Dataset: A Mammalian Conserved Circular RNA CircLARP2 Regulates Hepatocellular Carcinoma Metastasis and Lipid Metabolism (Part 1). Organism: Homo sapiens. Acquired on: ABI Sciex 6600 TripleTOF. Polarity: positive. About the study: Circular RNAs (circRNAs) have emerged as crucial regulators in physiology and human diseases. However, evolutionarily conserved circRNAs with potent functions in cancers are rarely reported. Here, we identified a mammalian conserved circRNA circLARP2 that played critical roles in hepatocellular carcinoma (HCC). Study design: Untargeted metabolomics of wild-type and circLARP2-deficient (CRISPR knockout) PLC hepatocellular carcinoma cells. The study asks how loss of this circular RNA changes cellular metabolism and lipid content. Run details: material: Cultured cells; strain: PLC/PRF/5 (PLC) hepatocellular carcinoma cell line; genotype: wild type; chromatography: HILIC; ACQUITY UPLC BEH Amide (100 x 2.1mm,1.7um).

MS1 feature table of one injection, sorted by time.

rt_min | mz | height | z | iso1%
3.66 | 390.133 | 6.1e3 | 1 | 20
3.66 | 72.080 | 3.1e3 | - | -
3.66 | 315.084 | 3.0e3 | - | -
3.66 | 361.089 | 3.0e3 | - | -
3.66 | 263.143 | 2.4e3 | - | -
3.67 | 144.100 | 6.5e3 | - | -
3.67 | 603.066 | 6.1e3 | - | -
3.67 | 554.057 | 5.2e3 | - | -
3.67 | 439.339 | 2.9e3 | 1 | 28
3.69 | 120.101 | 1.5e4 | - | -
3.69 | 251.101 | 1.1e4 | 1 | 13
3.69 | 179.040 | 4.6e3 | - | -
3.69 | 102.091 | 4.3e3 | - | -
3.69 | 233.090 | 3.4e3 | - | -
3.69 | 338.049 | 3.2e3 | - | -
3.70 | 258.111 | 2.5e3 | - | -
3.71 | 189.134 | 2.3e4 | - | -
3.71 | 566.262 | 1.3e4 | 1 | 30
3.71 | 192.067 | 6.4e3 | 1 | 10
3.71 | 295.164 | 6.3e3 | 1 | 20
3.71 | 177.043 | 5.1e3 | - | -
3.71 | 146.062 | 5.0e3 | - | -
3.71 | 717.053 | 4.8e3 | - | -
3.71 | 446.052 | 4.3e3 | - | -
3.71 | 174.056 | 4.0e3 | 1 | 11
3.71 | 608.055 | 3.1e3 | - | -
3.71 | 340.046 | 3.0e3 | - | -
3.71 | 604.061 | 2.6e3 | - | -
3.71 | 447.052 | 2.4e3 | - | -
3.72 | 144.066 | 1.5e4 | - | -
3.72 | 150.058 | 4.9e3 | - | -
3.72 | 316.117 | 3.7e3 | - | -
3.72 | 418.552 | 3.0e3 | - | -
3.72 | 133.030 | 2.6e3 | - | -
3.72 | 448.049 | 2.3e3 | - | -
3.74 | 231.171 | 6.6e3 | - | -
3.74 | 692.447 | 4.7e3 | - | -
3.74 | 233.060 | 3.4e3 | - | -
3.75 | 91.053 | 2.1e4 | 1 | 6
3.75 | 123.043 | 1.6e4 | 1 | 9
